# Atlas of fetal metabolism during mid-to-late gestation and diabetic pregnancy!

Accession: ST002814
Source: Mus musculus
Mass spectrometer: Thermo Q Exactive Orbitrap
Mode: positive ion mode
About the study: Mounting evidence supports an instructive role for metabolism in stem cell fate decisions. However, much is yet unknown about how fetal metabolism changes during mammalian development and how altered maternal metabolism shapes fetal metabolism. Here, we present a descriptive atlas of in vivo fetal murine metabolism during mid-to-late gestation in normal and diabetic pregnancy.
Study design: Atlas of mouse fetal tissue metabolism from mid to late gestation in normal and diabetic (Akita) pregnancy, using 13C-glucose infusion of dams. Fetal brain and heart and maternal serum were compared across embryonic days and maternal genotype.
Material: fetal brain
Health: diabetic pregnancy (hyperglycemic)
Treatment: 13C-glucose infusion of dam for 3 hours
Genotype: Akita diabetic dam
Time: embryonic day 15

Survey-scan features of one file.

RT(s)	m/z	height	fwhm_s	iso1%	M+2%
354	155.042	4.3e4	13	-	-
354	70.072	2.5e4	16	-	-
357	117.088	1.9e5	25	-	-
357	387.142	1.1e5	19	-	-
357	253.115	9.1e4	22	-	-
357	226.044	8.3e4	28	-	-
357	119.049	8.2e4	22	-	-
357	72.072	5.8e4	25	-	-
357	284.171	5.5e4	16	-	-
357	245.124	4.5e4	16	-	-
357	217.118	4.5e4	22	-	-
357	279.100	4.3e4	28	-	-
357	182.054	3.7e4	16	-	-
357	228.053	3.6e4	22	-	-
357	409.124	2.6e4	16	-	-
360	309.147	1.3e5	31	-	-
360	147.044	1.2e5	19	-	-
360	286.175	1.2e5	34	-	-
360	219.133	1.1e5	31	-	-
360	297.144	9.4e4	25	-	-
360	154.026	8.6e4	28	-	-
360	123.044	8.5e4	16	-	-
360	371.112	8.2e4	22	-	-
360	160.034	7.8e4	28	-	-
360	254.123	7.8e4	25	-	-
360	204.063	7.6e4	19	-	-
360	232.131	5.3e4	13	-	-
360	313.151	5.3e4	25	-	-
360	231.226	4.7e4	19	-	-
360	121.088	4.3e4	22	-	-
363	229.154	1.7e5	31	-	-
363	182.016	5.8e4	16	-	-
363	261.144	5.6e4	16	-	-
363	123.040	5.0e4	57	-	-
363	369.212	4.4e4	28	-	-
363	71.073	2.5e4	16	-	-
366	158.092	1.6e5	22	-	-
366	116.093	1.3e5	28	-	-
366	188.035	1.3e5	16	-	-
366	157.097	8.8e4	47	-	-
366	393.167	3.6e4	38	-	-
369	364.116	1.1e5	25	-	-
372	111.055	5.4e4	239	-	-
372	97.992	3.6e4	47	-	-
375	213.063	1.0e5	16	-	-
375	102.091	6.9e4	25	-	-
375	85.028	3.8e4	16	-	-
375	85.026	3.4e4	19	-	-
378	161.130	1.5e5	22	-	-
378	160.114	1.0e5	22	-	-
378	160.119	8.8e4	25	-	-
378	407.110	6.5e4	16	-	-
378	420.318	5.9e4	299	-	-
378	176.104	5.9e4	19	-	-
378	247.128	5.8e4	28	-	-
378	167.154	4.7e4	22	-	-
378	362.120	4.3e4	13	-	-
378	237.196	3.7e4	78	-	-
378	100.112	3.5e4	22	-	-
378	233.149	3.2e4	32	-	-
378	207.159	3.1e4	50	-	-
382	596.216	1.6e5	19	33	-
382	269.039	1.4e5	22	-	-
382	183.043	8.2e4	23	-	-
382	146.980	4.2e4	38	-	-
382	260.073	4.1e4	23	-	-
382	136.061	4.0e4	38	-	-
382	276.144	3.8e4	13	-	-
382	386.195	2.9e4	16	-	-
385	162.081	1.6e5	25	-	-
385	160.110	1.1e5	25	-	-
385	230.042	6.4e4	19	-	-
385	144.102	6.0e4	25	-	-
385	139.018	5.4e4	128	-	-
385	154.044	4.8e4	88	-	-
385	204.086	4.5e4	32	-	-
385	254.069	4.4e4	16	-	-
385	279.118	4.0e4	13	-	-
385	112.076	3.3e4	23	-	-
388	162.141	2.0e5	32	-	-
388	259.092	1.9e5	20	13	-
388	262.128	8.9e4	19	-	-
388	168.076	4.6e4	16	-	-
388	413.096	4.5e4	13	-	-
388	222.097	3.7e4	35	-	-
388	327.007	2.4e4	32	-	-
391	344.088	1.5e5	23	-	-
391	202.071	9.4e4	16	-	-
391	225.071	8.9e4	32	-	-
391	342.201	7.3e4	20	-	-
391	212.179	7.1e4	32	-	-
391	330.128	5.7e4	16	-	-
391	104.042	4.7e4	26	-	-
391	383.216	4.2e4	44	-	-
391	156.102	4.0e4	26	-	-
391	245.113	3.9e4	38	-	-
391	144.065	3.8e4	38	-	-
391	228.123	3.5e4	38	-	-
391	401.246	2.5e4	31	-	-
391	152.056	2.5e4	16	-	-
391	244.117	2.3e4	35	-	-
391	170.033	2.0e4	16	-	-
391	292.035	1.8e4	13	-	-
395	192.050	1.6e5	44	-	-
395	102.055	1.6e5	13	-	-
395	332.075	1.0e5	22	-	-
395	167.048	1.0e5	22	-	-
395	119.090	8.4e4	53	-	-
395	248.112	7.4e4	19	-	-
395	190.082	3.9e4	16	-	-
395	351.157	3.4e4	13	-	-
395	104.059	3.3e4	29	-	-
395	164.066	3.3e4	35	-	-
395	533.193	2.8e4	13	-	-
395	246.133	2.8e4	25	-	-
395	360.139	2.6e4	28	-	-
395	380.191	2.4e4	35	-	-
395	209.077	2.4e4	35	-	-
395	206.066	2.0e4	25	-	-
395	264.107	1.9e4	19	-	-
395	188.175	1.6e4	28	-	-
398	241.129	2.0e5	19	10	-
398	440.205	1.0e5	53	-	-
398	116.105	9.2e4	35	-	-
398	350.101	7.9e4	25	-	-
398	372.083	5.3e4	19	-	-
398	285.128	5.2e4	22	-	-
398	212.079	5.1e4	31	-	-
398	277.089	4.0e4	25	-	-
398	244.048	3.6e4	22	-	-
398	286.149	3.4e4	16	-	-
398	106.086	2.9e4	38	-	-
398	487.212	2.9e4	16	-	-
398	349.186	2.8e4	13	-	-
398	100.076	2.7e4	25	-	-
398	304.086	2.7e4	19	-	-
398	193.133	2.7e4	28	-	-
398	104.099	2.5e4	25	-	-
398	349.287	2.5e4	19	-	-
398	401.175	2.4e4	25	-	-
398	142.086	2.3e4	35	-	-
398	360.062	2.0e4	16	-	-
398	287.134	2.0e4	19	-	-
398	272.133	1.9e4	19	-	-
401	211.088	2.1e5	22	-	-
401	212.127	1.9e5	38	-	-
401	255.117	1.8e5	22	25	20
401	288.138	1.8e5	25	-	-
401	204.098	1.5e5	28	-	-
401	200.113	1.2e5	22	-	-
401	212.064	9.0e4	28	-	-
401	280.109	8.5e4	19	-	-
401	215.094	8.1e4	35	-	-
401	310.120	6.1e4	19	-	-
401	574.093	6.1e4	22	-	-
401	208.078	5.2e4	19	-	-
401	189.106	5.2e4	28	-	-
401	120.046	4.9e4	15	-	-
401	320.073	4.7e4	13	-	-
401	416.155	4.7e4	16	-	-
401	212.074	4.5e4	31	-	-
401	261.137	3.9e4	19	-	-
401	309.041	3.5e4	19	-	-
401	165.075	3.3e4	19	-	-
401	345.168	2.5e4	19	-	-
401	173.081	2.2e4	25	-	-
401	147.065	1.9e4	13	-	-
404	310.112	2.1e5	22	12	-
404	212.013	2.1e5	28	-	-
404	406.131	2.0e5	25	15	-
404	212.105	1.6e5	41	-	-
404	176.128	1.6e5	22	-	-
404	164.029	1.2e5	19	-	-
404	314.084	9.3e4	19	-	-
404	384.149	9.1e4	25	-	-
404	193.094	8.0e4	82	-	-
404	292.102	7.4e4	19	-	-
404	234.097	7.0e4	25	-	-
404	277.099	6.8e4	19	-	-
404	176.091	5.6e4	25	-	-
404	411.160	4.8e4	15	-	-
404	219.097	4.8e4	25	-	-
404	260.171	4.2e4	25	-	-
404	187.107	3.8e4	22	-	-
404	102.027	3.3e4	18	-	-
404	423.182	3.1e4	38	-	-
404	208.064	3.0e4	22	-	-
404	422.104	3.0e4	19	-	-
404	307.110	2.4e4	16	-	-
404	439.210	2.1e4	12	-	-
404	429.157	2.0e4	13	-	-
404	129.066	1.9e4	25	-	-
404	218.102	1.8e4	22	-	-
404	240.117	1.7e4	16	-	-
407	205.118	1.7e5	22	-	-
407	120.048	1.5e5	25	-	-
407	302.144	1.4e5	19	-	-
407	332.094	1.3e5	15	-	-
407	212.131	1.2e5	21	-	-
407	213.094	1.1e5	44	-	-
407	312.116	1.1e5	15	19	-
407	503.207	1.0e5	19	-	-
407	429.170	9.1e4	15	-	-
407	221.042	9.0e4	19	-	-
407	213.084	5.6e4	15	-	-
407	346.123	5.3e4	19	-	-
407	387.018	4.9e4	15	-	-
407	212.053	4.7e4	38	-	-
407	300.128	4.6e4	18	-	-
407	232.042	4.6e4	28	-	-
407	236.073	4.0e4	32	-	-
407	173.092	3.9e4	31	-	-
407	487.278	3.8e4	15	-	-
407	396.128	3.7e4	12	-	-
407	209.068	3.4e4	25	-	-
407	102.066	3.3e4	18	-	-
407	135.101	3.2e4	38	-	-
407	301.142	3.0e4	25	-	-
407	382.199	2.9e4	25	-	-
407	441.154	2.6e4	19	-	-
407	402.189	2.6e4	12	-	-
407	155.042	2.5e4	13	-	-
407	432.235	2.4e4	28	-	-
407	124.097	2.1e4	32	-	-
410	219.047	2.0e5	12	-	-
410	121.063	2.0e5	18	-	-
410	189.087	1.7e5	22	12	-
410	358.196	1.5e5	22	20	-
410	233.063	1.3e5	19	-	-
410	103.059	1.3e5	22	-	-
410	198.043	1.0e5	19	-	-
410	174.076	9.4e4	19	-	-
410	302.134	7.9e4	18	-	-
410	279.047	7.9e4	12	-	-
410	84.045	6.4e4	22	-	-
410	252.144	5.7e4	137	-	-
410	239.123	5.4e4	15	-	-
410	219.026	5.1e4	19	-	-
410	186.106	4.8e4	28	-	-
410	218.150	4.0e4	12	-	-
410	102.082	3.9e4	15	-	-
410	102.044	3.7e4	15	-	-
410	250.085	3.2e4	15	-	-
410	168.069	3.2e4	25	-	-
410	102.029	3.1e4	12	-	-
410	373.207	3.0e4	15	-	-
410	327.103	2.6e4	12	-	-
410	135.066	2.4e4	28	-	-
410	138.599	2.4e4	15	-	-
410	235.100	2.4e4	15	-	-
410	183.097	2.4e4	15	-	-
410	189.113	2.2e4	28	-	-
410	216.086	2.2e4	25	-	-
410	128.071	1.9e4	32	-	-
410	143.107	1.5e4	25	-	-
413	360.149	1.7e5	12	-	-
413	212.011	1.6e5	31	-	-
413	401.213	1.0e5	21	-	-
413	383.086	8.5e4	18	-	-
413	148.060	8.2e4	21	-	-
413	120.074	8.2e4	21	-	-
413	294.117	6.8e4	15	-	-
413	477.210	5.5e4	12	-	-
413	231.097	4.3e4	15	-	-
413	228.107	4.2e4	38	-	-
413	311.107	4.1e4	19	-	-
413	210.097	2.5e4	28	-	-
413	177.069	2.4e4	12	-	-
413	200.103	2.2e4	25	-	-
416	773.075	1.6e5	12	-	-
416	523.046	1.6e5	12	-	-
416	198.097	1.4e5	44	-	-
416	212.104	1.4e5	53	-	-
416	233.113	6.8e4	15	-	-
416	146.165	5.2e4	31	-	-
416	203.102	3.7e4	15	-	-
416	174.039	2.7e4	31	-	-
420	620.123	1.7e5	12	-	-
420	280.091	1.4e5	24	-	-
420	223.081	1.3e5	18	-	-
420	284.079	1.3e5	15	-	-
420	188.103	1.2e5	18	-	-
420	385.153	1.0e5	12	-	-
420	328.113	8.9e4	12	-	-
420	116.143	2.5e4	12	-	-
423	104.107	1.9e5	12	-	-
423	469.197	1.0e5	12	-	-
423	315.148	9.4e4	18	-	-
426	283.109	2.0e5	12	-	-
426	110.007	1.5e5	21	-	-
426	98.984	1.2e5	12	-	-
426	86.060	9.9e4	44	-	-
426	86.096	8.6e4	12	-	-
426	114.055	8.0e4	12	-	-
429	508.138	1.9e5	12	-	-
429	633.153	1.9e5	18	-	-
429	520.086	1.5e5	15	-	-
429	643.105	1.4e5	15	-	-
429	398.032	1.4e5	27	-	-
429	507.108	1.3e5	9	-	-
429	515.211	1.0e5	12	-	-
429	273.018	8.4e4	21	-	-
431	252.034	1.7e5	15	-	-
431	126.031	1.3e5	18	-	-
431	90.046	1.3e5	27	-	-
431	876.106	1.2e5	15	-	-
434	340.083	1.8e5	15	-	-
434	251.142	1.4e5	18	-	-
437	90.065	1.3e5	23	-	-
437	325.153	1.0e5	33	-	-
440	258.075	2.0e5	33	-	-
440	598.098	1.5e5	12	-	-
440	90.032	1.2e5	18	-	-
443	263.260	1.8e5	21	-	-
443	479.139	1.7e5	15	-	-
443	115.050	1.1e5	23	-	-
446	129.066	2.1e5	18	-	-
446	101.071	1.6e5	27	-	-
446	73.790	8.7e4	18	-	-
449	84.045	2.1e5	21	-	-
449	169.058	1.7e5	18	-	-
452	123.055	2.1e5	36	-	-
455	308.031	7.7e4	12	-	-
455	439.159	7.7e4	15	-	-
458	291.084	2.2e5	24	-	-
458	330.072	2.0e5	15	-	-
458	160.108	2.0e5	15	-	-
458	615.173	1.4e5	12	-	-
458	349.117	1.3e5	18	-	-
458	147.101	1.3e5	12	-	-
458	273.074	1.3e5	18	-	-
458	309.128	1.2e5	18	-	-
461	104.066	1.8e5	18	-	-
461	595.157	1.1e5	12	-	-
461	270.063	1.1e5	21	-	-
464	98.983	1.7e5	12	-	-
464	103.059	6.6e4	27	-	-
467	104.059	2.1e5	27	-	-
467	105.068	1.8e5	24	-	-
467	148.124	1.6e5	24	-	-
467	435.126	1.5e5	18	-	-
467	104.056	1.4e5	18	-	-
467	361.182	1.4e5	21	-	-
467	198.052	1.3e5	18	-	-
467	104.077	1.2e5	24	-	-
467	124.087	9.7e4	223	-	-
467	149.015	7.5e4	24	-	-
467	297.147	6.8e4	30	-	-
470	156.042	1.2e5	27	-	-
470	477.160	1.1e5	21	-	-
470	654.204	1.0e5	12	-	-
470	150.019	7.7e4	18	-	-
470	175.071	7.2e4	27	-	-
470	148.084	7.0e4	15	-	-
473	339.142	2.0e5	30	-	-
473	84.045	1.6e5	24	-	-
473	339.107	1.2e5	24	-	-
473	104.057	1.1e5	24	-	-
473	91.784	9.1e4	18	-	-
473	104.086	9.1e4	21	-	-
473	513.138	8.6e4	36	-	-
473	71.073	7.8e4	21	-	-
473	425.043	6.0e4	18	-	-
473	85.048	5.1e4	18	-	-
476	367.326	1.9e5	24	-	-
476	86.096	1.6e5	12	-	-
476	148.041	1.5e5	27	-	-
476	148.011	1.2e5	36	-	-
476	80.973	1.1e5	18	-	-
476	367.061	1.1e5	15	-	-
476	353.107	1.1e5	21	-	-
476	331.068	6.6e4	27	-	-
476	150.116	5.9e4	18	-	-
476	136.049	4.5e4	25	-	-
479	184.206	1.6e5	24	-	-
479	263.054	1.3e5	52	-	-
479	191.164	1.0e5	96	-	-
479	230.140	8.6e4	168	-	-
479	119.090	6.1e4	681	-	-
479	421.110	5.0e4	27	-	-
482	222.029	1.8e5	27	-	-
482	384.113	8.1e4	21	-	-
482	148.043	5.0e4	27	-	-
485	428.178	1.4e5	18	-	-
485	336.139	1.4e5	15	-	-
485	144.065	1.3e5	31	-	-
485	104.061	1.1e5	33	-	-
485	582.209	8.8e4	12	-	-
485	351.109	8.3e4	12	-	-
485	263.049	8.3e4	52	-	-
485	164.091	7.7e4	18	-	-
489	88.040	1.5e5	25	-	-
489	116.034	1.4e5	18	-	-
489	246.079	1.3e5	37	-	-
489	279.118	1.3e5	18	-	-
489	198.084	1.2e5	12	-	-
489	137.055	1.1e5	18	-	-
489	301.126	9.4e4	12	-	-
489	359.120	9.2e4	15	-	-
489	102.128	7.6e4	25	-	-
